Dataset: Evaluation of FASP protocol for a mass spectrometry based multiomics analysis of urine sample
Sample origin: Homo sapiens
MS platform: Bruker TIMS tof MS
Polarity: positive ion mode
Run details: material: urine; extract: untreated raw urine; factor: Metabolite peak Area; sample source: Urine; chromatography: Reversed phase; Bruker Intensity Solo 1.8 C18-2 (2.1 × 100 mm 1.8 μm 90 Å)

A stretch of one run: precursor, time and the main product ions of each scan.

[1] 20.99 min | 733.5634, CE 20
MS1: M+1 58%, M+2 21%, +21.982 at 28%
129.9853, 8.5;
184.0706, 18.7;
290.2475, 8.5;
324.2961, 10.0;
365.2243, 100.0;
366.2267, 20.2;
668.5239, 7.6;
731.5684, 7.8;
731.9682, 8.0;
733.5616, 84.2

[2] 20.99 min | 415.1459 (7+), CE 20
57.0678, 28.6;
71.0829, 22.3;
72.0791, 27.4;
109.0980, 21.7;
142.9369, 100.0;
144.9407, 15.4;
211.0120, 22.9;
265.1495, 18.3;
301.1368, 17.7;
417.2602, 18.3

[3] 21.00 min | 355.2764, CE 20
58.0640, 100.0;
82.9444, 17.3;
110.0608, 15.7;
111.0491, 3.5;
119.0727, 15.7;
122.8464, 3.5;
140.1446, 16.1;
140.9740, 3.5;
150.9878, 3.5;
355.2766, 55.7

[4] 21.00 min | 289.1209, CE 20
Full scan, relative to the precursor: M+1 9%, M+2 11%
56.8967, 7.1;
163.1671, 7.1;
189.8230, 7.1;
218.1841, 23.8;
243.1166, 27.0;
271.0800, 30.2;
289.1208, 100.0

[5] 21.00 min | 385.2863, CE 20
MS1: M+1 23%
43.0166, 26.4;
56.9939, 4.5;
116.0502, 14.4;
125.8381, 4.5;
168.0782, 23.9;
168.9964, 4.5;
171.0874, 22.9;
185.2279, 4.5;
223.1518, 4.5;
385.2874, 100.0

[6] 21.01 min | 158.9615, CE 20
58.0635, 100.0;
59.0666, 76.9;
82.9290, 23.1;
105.1294, 23.1;
127.1639, 23.1;
140.9684, 23.1

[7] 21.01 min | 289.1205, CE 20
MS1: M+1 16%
41.9399, 6.3;
51.0458, 6.3;
97.8641, 6.3;
128.1459, 6.3;
189.0939, 6.3;
195.9936, 36.6;
289.1223, 100.0

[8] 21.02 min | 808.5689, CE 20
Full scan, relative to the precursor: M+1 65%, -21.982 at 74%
71.0862, 12.3;
146.9784, 100.0;
184.0691, 54.5;
447.5161, 11.2;
603.5247, 13.0;
625.5103, 20.7;
627.5166, 15.6;
790.7548, 12.3;
806.5526, 41.7;
808.5718, 87.5

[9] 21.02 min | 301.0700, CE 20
42.0183, 15.8;
58.0648, 70.2;
59.1292, 15.8;
62.9842, 66.7;
66.9794, 15.8;
86.0945, 100.0;
96.3262, 15.8;
115.6557, 15.8;
143.0417, 15.8;
285.9743, 28.1

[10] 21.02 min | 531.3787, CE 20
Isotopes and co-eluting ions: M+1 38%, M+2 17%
52.9988, 23.5;
86.9118, 4.6;
121.0033, 4.6;
161.8847, 4.6;
226.9490, 9.2;
294.2867, 4.6;
417.0414, 14.8;
463.2563, 14.3;
464.3806, 62.7;
531.3768, 100.0

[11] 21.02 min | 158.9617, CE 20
76.9190, 100.0;
86.9235, 100.0;
109.0984, 100.0;
134.0045, 100.0

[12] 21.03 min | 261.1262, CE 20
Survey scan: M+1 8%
55.0039, 3.1;
60.9498, 3.1;
62.9751, 3.1;
76.0366, 3.1;
97.9341, 3.1;
167.9111, 3.1;
189.1545, 3.1;
198.8163, 3.1;
205.9126, 3.1;
261.1275, 100.0

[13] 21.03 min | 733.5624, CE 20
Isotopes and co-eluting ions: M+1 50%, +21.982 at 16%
149.1297, 8.0;
164.9182, 5.5;
184.0704, 14.5;
190.0418, 6.2;
239.2352, 5.5;
365.1868, 7.6;
365.2233, 100.0;
465.3129, 5.6;
731.5723, 7.2;
733.5599, 90.5

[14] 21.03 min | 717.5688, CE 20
129.9870, 6.5;
179.0283, 7.3;
225.1047, 7.1;
251.1207, 6.7;
333.1999, 16.9;
349.1963, 44.7;
349.2281, 39.0;
350.2318, 10.9;
351.2089, 16.9;
717.5679, 100.0

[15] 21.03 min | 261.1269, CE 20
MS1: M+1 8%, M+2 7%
41.0427, 21.4;
52.9532, 3.8;
64.9802, 3.8;
75.0203, 3.8;
83.9181, 3.8;
105.0908, 3.8;
112.8985, 3.8;
128.0748, 3.8;
134.0355, 3.8;
261.1256, 100.0

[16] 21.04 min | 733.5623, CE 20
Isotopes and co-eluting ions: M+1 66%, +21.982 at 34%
158.9600, 8.5;
184.0700, 29.2;
185.0741, 7.9;
365.2234, 100.0;
366.2293, 22.3;
367.2415, 10.1;
453.3539, 6.9;
711.9265, 7.9;
731.4702, 8.1;
733.5638, 93.7

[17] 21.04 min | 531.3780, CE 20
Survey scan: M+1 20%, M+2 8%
81.9430, 1.6;
131.0517, 1.6;
145.9586, 6.0;
226.9467, 12.0;
329.2397, 9.9;
349.1802, 6.9;
372.9030, 4.9;
464.3849, 3.5;
465.3825, 7.3;
531.3810, 100.0

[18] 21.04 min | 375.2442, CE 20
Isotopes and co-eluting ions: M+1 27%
132.8356, 1.2;
132.9842, 1.3;
134.9996, 0.9;
174.1322, 1.4;
176.1152, 1.3;
249.1076, 1.0;
310.8141, 1.2;
375.2450, 100.0

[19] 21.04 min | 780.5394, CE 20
60.0434, 27.3;
146.9793, 46.8;
263.2341, 10.2;
441.2318, 8.1;
575.4952, 10.4;
577.5105, 16.0;
597.4765, 11.1;
598.4777, 8.9;
724.4812, 8.0;
780.5422, 100.0

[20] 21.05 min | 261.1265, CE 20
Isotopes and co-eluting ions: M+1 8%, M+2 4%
75.9817, 3.7;
190.0267, 24.1;
234.2751, 3.7;
261.1283, 100.0

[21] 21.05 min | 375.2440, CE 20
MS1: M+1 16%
45.0334, 1.5;
123.1413, 1.3;
249.1073, 1.5;
297.2339, 2.1;
375.2442, 100.0

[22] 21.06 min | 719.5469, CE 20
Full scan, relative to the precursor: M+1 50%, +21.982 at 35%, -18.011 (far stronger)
40.9605, 10.9;
59.0604, 9.9;
349.2321, 14.1;
350.1926, 10.3;
351.2108, 26.4;
351.2371, 12.9;
717.5120, 26.0;
717.5278, 23.7;
717.5631, 36.3;
719.5440, 100.0

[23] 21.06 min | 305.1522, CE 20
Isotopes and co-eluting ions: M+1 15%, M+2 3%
85.9968, 25.6;
91.9333, 3.7;
91.9680, 3.7;
95.9933, 3.7;
101.0538, 3.7;
129.9863, 20.7;
141.9947, 3.7;
172.9361, 23.6;
291.1006, 11.6;
305.1541, 100.0

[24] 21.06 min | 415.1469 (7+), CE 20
57.0691, 83.8;
88.0216, 70.3;
116.0513, 91.9;
142.9365, 100.0;
189.0137, 59.5;
271.1550, 93.2;
355.2528, 55.4;
357.1365, 45.9;
383.2765, 44.6;
417.3795, 70.3

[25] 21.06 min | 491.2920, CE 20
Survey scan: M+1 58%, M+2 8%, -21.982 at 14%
46.0655, 16.9;
47.9032, 4.6;
116.8351, 4.6;
244.0828, 25.1;
345.2027, 5.1;
357.1401, 22.0;
358.1379, 15.4;
413.2858, 15.4;
426.3928, 20.0;
491.2877, 100.0

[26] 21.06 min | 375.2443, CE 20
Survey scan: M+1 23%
44.0275, 1.3;
68.0226, 1.3;
69.0321, 1.4;
248.0986, 1.0;
249.1058, 1.3;
291.1459, 1.0;
375.2440, 100.0

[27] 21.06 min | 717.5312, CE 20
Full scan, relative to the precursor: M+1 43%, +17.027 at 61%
195.0969, 23.0;
349.1923, 77.0;
349.2289, 94.0;
350.2346, 32.7;
351.2098, 100.0;
351.2509, 13.9;
669.5583, 12.8;
686.4265, 18.1;
715.5107, 17.0;
715.5519, 18.8

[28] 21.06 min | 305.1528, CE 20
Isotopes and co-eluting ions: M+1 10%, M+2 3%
58.0658, 12.5;
62.9817, 17.0;
88.9426, 3.6;
125.0442, 3.6;
129.9842, 43.3;
142.1146, 3.6;
216.9362, 3.6;
219.1693, 20.2;
241.7237, 3.6;
305.1539, 100.0

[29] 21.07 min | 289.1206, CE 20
64.9263, 8.0;
92.1218, 5.6;
124.1354, 5.6;
225.7844, 5.6;
273.7409, 5.6;
289.1222, 100.0

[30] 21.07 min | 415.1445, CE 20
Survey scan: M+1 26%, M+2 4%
40.9606, 29.4;
52.0028, 41.2;
59.9892, 21.3;
60.0429, 47.8;
142.9357, 100.0;
158.9602, 33.1;
163.1071, 28.7;
213.9460, 23.5;
346.0356, 21.3;
357.1523, 39.0

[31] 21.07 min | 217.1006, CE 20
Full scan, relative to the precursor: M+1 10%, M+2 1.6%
53.9668, 19.6;
80.0099, 73.9;
80.9469, 100.0;
84.8914, 19.6;
144.8861, 19.6;
150.8643, 19.6;
159.8633, 19.6;
161.1576, 19.6;
177.8880, 19.6;
217.1010, 87.0

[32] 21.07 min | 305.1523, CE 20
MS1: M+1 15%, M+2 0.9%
75.9927, 3.3;
81.0165, 3.3;
87.9582, 3.3;
102.8503, 3.3;
112.9503, 3.3;
159.9547, 3.3;
172.1139, 8.1;
175.9188, 3.3;
257.8581, 3.3;
305.1545, 100.0

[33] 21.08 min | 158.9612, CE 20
47.0110, 100.0;
60.4014, 100.0;
77.2654, 100.0;
86.3647, 100.0;
92.9837, 100.0;
106.6432, 100.0;
127.2791, 100.0;
155.2861, 100.0

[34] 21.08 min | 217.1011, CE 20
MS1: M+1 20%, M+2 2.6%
44.9236, 25.0;
63.0013, 22.5;
69.0873, 22.5;
103.9980, 22.5;
105.0717, 82.5;
129.1013, 22.5;
157.8783, 22.5;
164.1967, 22.5;
182.8739, 22.5;
217.1047, 100.0

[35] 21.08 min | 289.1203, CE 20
71.0855, 50.0;
72.0019, 12.5;
76.8873, 12.5;
109.0852, 12.5;
156.8648, 34.7;
176.0045, 56.9;
194.8121, 12.5;
248.0446, 12.5;
264.9143, 84.7;
289.1245, 100.0

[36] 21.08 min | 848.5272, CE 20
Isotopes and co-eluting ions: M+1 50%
146.9796, 100.0;
239.2313, 25.6;
575.4903, 29.9;
597.4771, 72.6;
598.4838, 36.3;
721.4664, 28.7;
780.5364, 61.3;
781.5460, 56.4;
782.5501, 37.5;
848.5267, 50.9

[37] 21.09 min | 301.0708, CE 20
41.7975, 14.1;
46.0642, 69.0;
58.2706, 12.7;
70.5027, 12.7;
71.7567, 12.7;
77.5793, 12.7;
77.8009, 12.7;
79.7202, 12.7;
80.6181, 12.7;
90.9746, 100.0

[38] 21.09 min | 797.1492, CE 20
57.0318, 50.6;
146.9794, 46.8;
216.9194, 39.7;
286.9457, 27.6;
327.0107, 28.9;
430.9035, 30.8;
597.4728, 31.4;
604.5351, 37.8;
795.5630, 39.1;
797.1487, 100.0

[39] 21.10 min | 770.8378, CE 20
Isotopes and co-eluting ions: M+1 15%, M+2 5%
90.9752, 6.0;
158.9617, 27.1;
226.9476, 100.0;
227.9501, 5.9;
294.9316, 6.6;
362.9208, 18.9;
430.9069, 31.4;
498.8945, 32.3;
566.8787, 15.2;
634.8657, 10.1

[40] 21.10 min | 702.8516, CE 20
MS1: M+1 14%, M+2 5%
90.9753, 9.6;
158.9605, 18.1;
184.0697, 17.7;
226.9474, 100.0;
333.1991, 9.2;
335.2139, 9.2;
362.9209, 30.6;
363.9241, 9.2;
430.9060, 54.9;
498.8958, 11.7

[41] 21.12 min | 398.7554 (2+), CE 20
43.0537, 31.4;
124.9982, 37.8;
184.0691, 35.9;
295.1889, 26.9;
319.1902, 100.0;
320.1920, 28.4;
321.2030, 62.4;
337.2003, 24.0;
478.3210, 97.0;
479.3279, 34.3

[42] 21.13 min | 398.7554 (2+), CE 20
55.0536, 50.3;
57.0690, 24.8;
65.0372, 28.7;
86.0947, 22.5;
163.0131, 24.8;
184.0701, 29.0;
295.1910, 28.7;
319.1894, 80.0;
478.3203, 100.0;
479.3250, 21.4

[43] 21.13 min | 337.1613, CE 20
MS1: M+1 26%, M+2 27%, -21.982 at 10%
40.9692, 100.0;
43.0546, 58.3;
138.0958, 62.5;
144.8634, 62.5;
147.1140, 68.1;
148.9895, 72.2;
153.0167, 69.4;
170.8851, 69.4;
218.8640, 58.3;
219.8746, 86.1

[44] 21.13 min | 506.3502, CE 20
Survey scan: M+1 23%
152.9326, 78.3;
163.1429, 85.0;
186.0394, 100.0;
211.9285, 81.7;
280.9654, 86.7;
327.1212, 78.3;
365.6800, 86.7;
480.6806, 98.3;
502.3202, 76.7;
506.3496, 93.3

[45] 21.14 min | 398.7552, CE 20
57.0694, 35.0;
111.5116, 35.9;
184.0707, 36.8;
227.1265, 26.2;
271.1466, 22.6;
319.1899, 100.0;
321.2049, 36.2;
322.2048, 27.4;
337.1975, 82.9;
338.2019, 23.8

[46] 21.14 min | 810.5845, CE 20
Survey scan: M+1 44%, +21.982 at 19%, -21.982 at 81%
45.0337, 5.6;
146.9797, 3.7;
184.0707, 100.0;
184.1028, 2.5;
185.0728, 2.8;
626.5170, 3.2;
628.5761, 4.5;
736.2942, 3.5;
808.5701, 6.6;
810.5877, 27.1

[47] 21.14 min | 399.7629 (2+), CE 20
43.0533, 20.8;
57.0705, 21.6;
152.5313, 18.8;
264.2661, 23.8;
295.1889, 18.8;
319.1900, 77.8;
320.1932, 35.7;
321.2048, 37.4;
322.2083, 25.2;
478.3252, 100.0

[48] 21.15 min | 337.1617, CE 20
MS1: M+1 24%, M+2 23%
57.0674, 93.2;
57.9329, 72.9;
61.0396, 100.0;
72.9360, 66.1;
128.9964, 86.4;
139.8637, 55.9;
184.8580, 62.7;
196.2015, 57.6;
216.9205, 78.0;
252.8945, 66.1

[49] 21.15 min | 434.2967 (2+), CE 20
71.0876, 85.2;
112.1100, 67.9;
140.9610, 70.4;
166.0632, 60.5;
184.0716, 97.5;
185.0745, 66.7;
196.9234, 100.0;
279.2059, 69.1;
283.2665, 65.4;
507.3532, 82.7

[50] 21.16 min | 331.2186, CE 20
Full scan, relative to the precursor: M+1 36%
52.9475, 51.2;
85.0275, 22.8;
114.9571, 43.9;
147.9538, 33.3;
162.9046, 21.9;
208.9509, 22.8;
229.1414, 36.6;
230.8863, 48.0;
235.8990, 29.3;
331.2207, 100.0

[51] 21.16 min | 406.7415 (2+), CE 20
57.0690, 35.0;
71.0846, 27.3;
124.9978, 28.7;
166.0619, 22.7;
184.0714, 66.4;
335.1615, 65.0;
478.3217, 100.0;
479.3237, 29.3;
502.3245, 28.0;
503.3314, 22.3

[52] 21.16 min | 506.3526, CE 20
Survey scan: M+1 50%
52.9989, 32.8;
86.0948, 47.7;
123.0453, 31.2;
134.9721, 32.8;
184.0704, 32.8;
256.8995, 39.8;
357.0687, 46.9;
408.1224, 31.2;
428.8078, 29.7;
506.3543, 100.0

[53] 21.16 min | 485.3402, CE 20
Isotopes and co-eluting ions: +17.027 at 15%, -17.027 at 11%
45.0327, 100.0;
45.0409, 87.6;
71.0832, 60.7;
165.0938, 54.0;
184.0744, 66.3;
216.8479, 61.8;
266.8310, 57.3;
316.1763, 73.0;
335.2536, 60.7;
378.8246, 56.2

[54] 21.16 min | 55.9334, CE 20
43.6985, 7.9;
47.3933, 7.9;
48.9026, 7.9;
53.4967, 7.9;
55.9331, 100.0

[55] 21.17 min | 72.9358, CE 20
45.7586, 18.4;
50.4066, 18.4;
65.0613, 18.4;
67.1055, 18.4;
67.8802, 18.4;
72.9370, 100.0

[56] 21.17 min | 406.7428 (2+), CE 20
57.0688, 39.7;
71.0712, 13.5;
124.9971, 25.1;
126.0029, 14.2;
178.9149, 14.4;
184.0701, 49.1;
185.0076, 20.1;
335.1591, 42.4;
478.3211, 100.0;
479.3252, 31.0

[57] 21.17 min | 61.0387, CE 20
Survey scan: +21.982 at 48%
53.7177, 100.0;
54.7827, 100.0

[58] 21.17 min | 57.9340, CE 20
43.6206, 15.3;
44.0921, 15.3;
46.9766, 15.3;
47.4626, 15.3;
51.5230, 15.3;
53.1570, 15.3;
57.9339, 100.0

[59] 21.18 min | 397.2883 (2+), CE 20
45.0322, 50.0;
55.0535, 50.0;
56.9630, 41.4;
58.0729, 52.1;
121.0623, 55.0;
171.0315, 40.7;
218.0420, 38.6;
272.1538, 43.6;
334.8155, 40.0;
478.3229, 100.0

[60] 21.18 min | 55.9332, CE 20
40.5190, 6.8;
52.2442, 6.8;
55.9329, 100.0

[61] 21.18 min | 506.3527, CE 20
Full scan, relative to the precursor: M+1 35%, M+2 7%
58.0728, 94.5;
143.0907, 100.0;
216.1358, 87.3;
233.8949, 63.6;
260.0896, 92.7;
284.0582, 78.2;
312.1593, 83.6;
342.1408, 78.2;
492.2130, 96.4;
501.1737, 78.2

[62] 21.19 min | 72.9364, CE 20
40.2254, 2.4;
40.3910, 2.4;
44.0254, 2.4;
47.7662, 2.4;
52.5696, 2.4;
54.1239, 2.4;
55.9340, 100.0;
57.9160, 2.4;
57.9336, 7.1;
72.9357, 25.8

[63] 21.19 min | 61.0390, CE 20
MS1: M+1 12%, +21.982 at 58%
43.9819, 93.0;
44.8194, 15.8;
45.9780, 100.0;
55.6305, 15.8;
56.4967, 15.8

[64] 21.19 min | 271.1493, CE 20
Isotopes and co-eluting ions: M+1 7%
43.0519, 100.0;
56.0557, 13.4;
57.0688, 71.6;
81.0687, 59.7;
85.0625, 85.1;
127.0829, 31.3;
129.0335, 13.4;
158.8974, 53.7;
194.8891, 41.8;
254.2460, 53.7

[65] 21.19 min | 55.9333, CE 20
42.4565, 4.4;
44.7237, 4.4;
48.3022, 4.4;
55.9336, 100.0

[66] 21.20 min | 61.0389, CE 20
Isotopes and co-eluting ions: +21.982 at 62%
40.4300, 100.0;
48.2170, 100.0

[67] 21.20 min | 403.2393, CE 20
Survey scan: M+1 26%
56.0345, 5.3;
56.9951, 5.3;
134.9739, 18.9;
150.0064, 15.4;
217.0309, 21.9;
267.9258, 22.5;
284.8829, 10.1;
313.2961, 16.0;
323.3716, 5.9;
403.2399, 100.0

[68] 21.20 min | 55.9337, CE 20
42.7006, 5.2;
55.9332, 100.0

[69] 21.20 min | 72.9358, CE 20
45.0323, 96.1;
49.1359, 17.3;
55.9333, 100.0;
55.9464, 71.1;
56.7426, 17.3;
56.9334, 100.0;
59.0797, 17.3;
69.4837, 17.3;
69.7289, 17.3;
72.9357, 100.0

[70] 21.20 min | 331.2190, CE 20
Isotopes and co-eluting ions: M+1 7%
41.0470, 30.9;
71.0845, 37.7;
135.1807, 18.3;
173.9124, 17.8;
178.9188, 18.3;
194.0365, 19.9;
218.8688, 19.9;
229.9247, 18.3;
230.8880, 22.0;
331.2177, 100.0

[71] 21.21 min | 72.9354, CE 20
45.0660, 8.4;
55.9337, 100.0;
66.1369, 8.4;
67.9411, 8.4

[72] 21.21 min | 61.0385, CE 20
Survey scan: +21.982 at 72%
41.5905, 100.0;
43.4215, 100.0;
46.5638, 100.0;
54.1979, 100.0;
54.9410, 100.0

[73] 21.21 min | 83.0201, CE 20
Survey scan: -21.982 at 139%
42.2152, 45.0;
56.9337, 100.0;
62.1335, 45.0;
76.5088, 45.0

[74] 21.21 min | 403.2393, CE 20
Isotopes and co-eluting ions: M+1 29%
55.9428, 5.1;
87.9803, 5.1;
104.1006, 5.1;
156.8882, 21.5;
172.8592, 13.0;
172.9869, 17.5;
174.1534, 5.1;
205.0454, 20.9;
326.8146, 19.8;
403.2400, 100.0

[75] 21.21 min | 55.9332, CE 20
41.7447, 1.4;
49.7659, 1.4;
51.0492, 1.4;
55.9333, 100.0

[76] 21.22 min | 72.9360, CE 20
47.0617, 7.3;
53.2166, 7.3;
55.9336, 100.0;
61.0284, 7.3

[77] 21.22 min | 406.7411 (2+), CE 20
41.0371, 39.9;
57.0688, 52.4;
69.0702, 36.1;
124.9952, 29.0;
164.0251, 31.2;
184.0704, 44.8;
333.1500, 63.4;
335.1591, 61.2;
478.3237, 100.0;
479.3207, 32.3

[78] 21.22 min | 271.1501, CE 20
51.9382, 96.4;
53.9367, 87.3;
152.9272, 49.1;
192.0184, 81.8;
208.8842, 65.5;
210.9639, 76.4;
227.0229, 54.5;
254.2522, 63.6;
265.7977, 54.5;
267.9162, 100.0

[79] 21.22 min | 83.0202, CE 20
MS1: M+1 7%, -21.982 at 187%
40.3701, 15.3;
42.9639, 15.3;
45.7757, 15.3;
46.4866, 15.3;
49.4559, 15.3;
51.4001, 15.3;
53.1180, 15.3;
53.5979, 15.3;
55.0530, 100.0;
55.5461, 15.3

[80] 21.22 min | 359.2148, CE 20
127.9432, 100.0;
145.8563, 52.7;
160.9637, 36.5;
190.8491, 70.3;
207.8835, 48.7;
250.8223, 51.4;
266.9184, 64.8;
267.2040, 40.6;
322.9483, 50.0;
359.2126, 48.7

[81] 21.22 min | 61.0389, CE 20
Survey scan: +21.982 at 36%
42.3624, 13.4;
43.9835, 100.0;
46.6174, 13.4;
48.7072, 13.4;
57.5816, 13.4;
58.5301, 13.4

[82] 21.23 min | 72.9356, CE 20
46.8151, 8.7;
52.9898, 8.7;
55.1766, 8.7;
55.9335, 100.0;
57.9325, 44.7;
66.6197, 8.7;
68.5162, 8.7;
72.9361, 49.5

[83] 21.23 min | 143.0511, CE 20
55.9325, 100.0;
56.9419, 64.0;
80.9373, 18.0;
96.8700, 18.0;
141.1625, 18.0

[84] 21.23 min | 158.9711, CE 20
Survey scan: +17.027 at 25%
56.9414, 100.0;
56.9656, 11.3;
70.9560, 27.8;
80.9826, 6.0;
127.0416, 6.0

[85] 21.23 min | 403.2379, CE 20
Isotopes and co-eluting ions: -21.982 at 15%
58.9251, 5.8;
59.0480, 29.2;
75.0227, 26.6;
76.9603, 5.8;
156.8644, 19.5;
190.0136, 29.2;
224.8325, 11.0;
229.9032, 27.3;
237.9139, 22.1;
403.2370, 100.0

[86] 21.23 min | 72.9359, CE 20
41.0409, 4.3;
45.2688, 4.3;
55.9337, 100.0;
57.4672, 4.3;
57.6198, 4.3;
58.1171, 4.3;
67.4433, 4.3;
72.9360, 26.9

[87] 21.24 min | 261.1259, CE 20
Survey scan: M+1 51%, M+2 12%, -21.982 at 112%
49.0588, 6.1;
55.9319, 23.6;
57.9711, 6.1;
65.9875, 6.1;
118.9373, 16.9;
141.9540, 100.0;
154.9530, 48.7;
177.9536, 18.2;
232.9468, 29.1;
261.1273, 46.6

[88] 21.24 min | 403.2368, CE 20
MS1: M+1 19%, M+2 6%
117.0680, 39.0;
160.9619, 22.4;
172.9523, 22.9;
184.0704, 21.5;
193.9862, 25.9;
255.8152, 29.8;
288.8577, 21.5;
338.7995, 21.5;
392.8311, 19.5;
403.2397, 100.0

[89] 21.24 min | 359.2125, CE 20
57.0698, 63.1;
192.8191, 100.0;
199.9591, 94.7;
201.8689, 97.4;
208.8841, 86.9;
242.9009, 89.5;
260.9107, 47.4;
269.8721, 81.6;
278.9196, 100.0;
336.7950, 94.7

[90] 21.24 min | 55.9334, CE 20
55.9333, 100.0

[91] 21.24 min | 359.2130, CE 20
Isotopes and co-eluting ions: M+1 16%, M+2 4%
110.0695, 42.0;
200.8648, 65.2;
208.9391, 62.3;
239.9549, 53.6;
254.8690, 52.2;
265.8773, 56.5;
277.8701, 71.0;
290.9391, 100.0;
296.9370, 43.5;
311.9374, 42.0

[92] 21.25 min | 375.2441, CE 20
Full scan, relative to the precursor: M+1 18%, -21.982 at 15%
72.9345, 5.8;
142.9626, 4.3;
160.9618, 2.3;
172.8626, 2.4;
198.9118, 4.0;
208.8798, 2.9;
248.9359, 3.5;
249.1073, 4.3;
253.8590, 2.8;
375.2431, 100.0

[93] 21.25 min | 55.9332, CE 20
48.5056, 4.7;
52.9738, 4.7;
55.9339, 100.0

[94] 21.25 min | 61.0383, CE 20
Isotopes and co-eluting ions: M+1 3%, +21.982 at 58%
43.0877, 17.7;
43.9837, 66.7;
45.9790, 100.0;
51.2763, 17.7;
56.4707, 17.7;
56.6219, 17.7;
58.0237, 17.7

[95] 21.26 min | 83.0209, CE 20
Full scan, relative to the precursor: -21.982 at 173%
40.9676, 100.0;
41.4355, 23.7;
42.5610, 23.7;
43.7609, 23.7;
46.3581, 23.7;
57.7606, 23.7;
71.9166, 23.7

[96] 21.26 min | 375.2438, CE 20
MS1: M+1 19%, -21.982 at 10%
52.9383, 8.7;
111.0406, 3.8;
112.0701, 2.8;
201.8866, 3.5;
216.7921, 4.9;
246.9176, 5.8;
284.2625, 3.1;
326.6891, 5.1;
371.8718, 9.0;
375.2446, 100.0

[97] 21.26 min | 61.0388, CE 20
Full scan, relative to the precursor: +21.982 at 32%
40.2633, 34.6;
44.0140, 100.0;
56.1781, 34.6;
58.1076, 34.6;
58.6552, 34.6

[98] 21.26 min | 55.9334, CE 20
42.8517, 2.2;
47.5763, 2.2;
49.9857, 2.2;
55.9328, 100.0

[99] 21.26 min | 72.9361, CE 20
40.9151, 14.8;
41.3233, 14.8;
41.7447, 14.8;
42.1437, 14.8;
49.4559, 14.8;
55.9333, 100.0;
56.4707, 14.8;
62.9364, 14.8;
66.1868, 14.8

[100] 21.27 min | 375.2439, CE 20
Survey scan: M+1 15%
139.8867, 3.4;
171.0764, 4.3;
183.9318, 4.8;
184.9413, 4.2;
196.8640, 5.7;
198.8679, 3.9;
315.3555, 5.9;
331.3674, 3.9;
349.2887, 3.9;
375.2451, 100.0

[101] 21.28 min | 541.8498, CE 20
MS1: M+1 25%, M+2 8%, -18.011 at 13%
61.0406, 100.0;
174.9879, 55.6;
202.8702, 95.2;
318.7889, 61.9;
363.7817, 65.1;
365.1440, 90.5;
371.9995, 90.5;
389.8093, 55.6;
481.8178, 79.3;
493.1091, 49.2

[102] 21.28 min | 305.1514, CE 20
51.9243, 5.8;
55.9335, 28.9;
56.9414, 16.7;
80.0686, 5.8;
117.9568, 16.0;
203.9591, 17.3;
262.9275, 22.4;
264.8712, 14.7;
272.0664, 28.9;
305.1522, 100.0

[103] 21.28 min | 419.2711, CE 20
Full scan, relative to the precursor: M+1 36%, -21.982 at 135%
42.0327, 13.8;
95.0835, 12.1;
173.9297, 24.2;
180.8857, 13.8;
192.8425, 12.5;
276.8126, 18.3;
283.8170, 14.5;
317.8021, 12.5;
359.2103, 13.5;
419.2692, 100.0

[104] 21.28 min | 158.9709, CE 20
44.0130, 20.1;
50.9414, 5.7;
56.9417, 100.0;
59.0821, 5.7;
63.0562, 5.7;
70.0337, 5.7;
71.8846, 5.7;
73.0634, 5.7;
119.8580, 5.7

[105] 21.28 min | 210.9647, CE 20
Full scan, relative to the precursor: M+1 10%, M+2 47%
44.0485, 100.0;
92.8988, 56.4;
135.0692, 14.5;
149.9044, 14.5;
150.9313, 95.2;
165.9736, 38.7;
190.1111, 14.5;
194.1808, 14.5;
202.0070, 14.5

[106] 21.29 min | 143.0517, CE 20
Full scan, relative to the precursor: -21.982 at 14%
44.9078, 25.0;
50.9167, 25.0;
52.9097, 25.0;
55.9336, 100.0;
58.0201, 25.0;
101.8676, 25.0;
110.0971, 25.0

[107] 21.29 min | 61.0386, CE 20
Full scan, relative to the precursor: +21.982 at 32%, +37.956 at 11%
47.5644, 100.0

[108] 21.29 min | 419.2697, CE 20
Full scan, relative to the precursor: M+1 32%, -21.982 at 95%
43.0154, 21.2;
100.9666, 24.5;
140.9623, 15.1;
168.0151, 24.5;
225.9066, 16.3;
275.8701, 13.1;
344.8053, 15.1;
346.8610, 16.3;
359.2111, 25.7;
419.2704, 100.0

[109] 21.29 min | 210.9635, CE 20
44.0151, 47.3;
45.0365, 47.3;
70.0650, 63.5;
108.0502, 12.2;
113.9210, 40.6;
132.9222, 100.0;
150.9323, 44.6;
163.0387, 12.2;
184.9393, 62.2;
190.9703, 12.2

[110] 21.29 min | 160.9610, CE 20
42.6595, 6.0;
48.9972, 6.0;
51.1818, 6.0;
51.9175, 6.0;
56.9412, 100.0;
57.2981, 6.0;
63.0711, 6.0;
69.7131, 6.0;
82.8375, 6.0;
102.9511, 30.2

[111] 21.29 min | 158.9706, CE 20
43.5262, 10.5;
48.7160, 10.5;
52.2601, 10.5;
55.9333, 30.2;
56.9416, 100.0;
57.9337, 48.8;
58.4243, 10.5;
60.3549, 14.0;
70.9577, 33.7;
81.4699, 10.5

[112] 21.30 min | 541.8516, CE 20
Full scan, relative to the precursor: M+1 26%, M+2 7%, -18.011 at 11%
86.0933, 100.0;
192.8723, 23.4;
301.7834, 28.1;
319.0728, 60.9;
347.1876, 43.8;
435.8231, 54.7;
442.8952, 25.0;
450.2736, 48.4;
463.8154, 70.3;
481.8161, 28.1

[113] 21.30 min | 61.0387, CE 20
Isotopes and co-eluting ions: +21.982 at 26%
56.6598, 100.0

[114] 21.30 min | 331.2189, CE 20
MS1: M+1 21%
43.0589, 30.1;
55.9323, 29.4;
79.0659, 42.0;
160.9603, 30.8;
164.9814, 28.0;
210.9390, 46.9;
240.0262, 28.0;
249.8477, 31.5;
258.8868, 29.4;
331.2156, 100.0

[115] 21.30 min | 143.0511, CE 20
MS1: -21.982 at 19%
53.9425, 47.6;
56.9415, 92.9;
68.8784, 21.4;
68.9411, 83.3;
70.0638, 69.0;
100.9405, 100.0;
112.9002, 21.4

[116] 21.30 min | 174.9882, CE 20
55.9348, 49.0;
66.9820, 17.0;
71.0767, 17.0;
84.9479, 17.0;
89.9625, 66.0;
95.9687, 17.0;
100.0121, 100.0;
118.0478, 17.0;
121.0154, 17.0;
159.0992, 17.0

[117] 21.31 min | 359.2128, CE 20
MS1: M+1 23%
55.9323, 58.6;
99.9821, 50.7;
160.9617, 57.3;
172.8576, 100.0;
190.8726, 54.7;
202.8705, 68.0;
206.8947, 60.0;
251.9258, 49.3;
296.9325, 60.0;
320.7252, 60.0

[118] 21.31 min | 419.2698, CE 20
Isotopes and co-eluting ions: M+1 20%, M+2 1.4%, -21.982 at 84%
61.0515, 25.2;
130.9781, 11.7;
250.8914, 19.4;
274.8701, 10.4;
335.1637, 17.6;
359.2101, 9.5;
360.8736, 15.3;
379.2595, 12.6;
402.6937, 8.1;
419.2692, 100.0
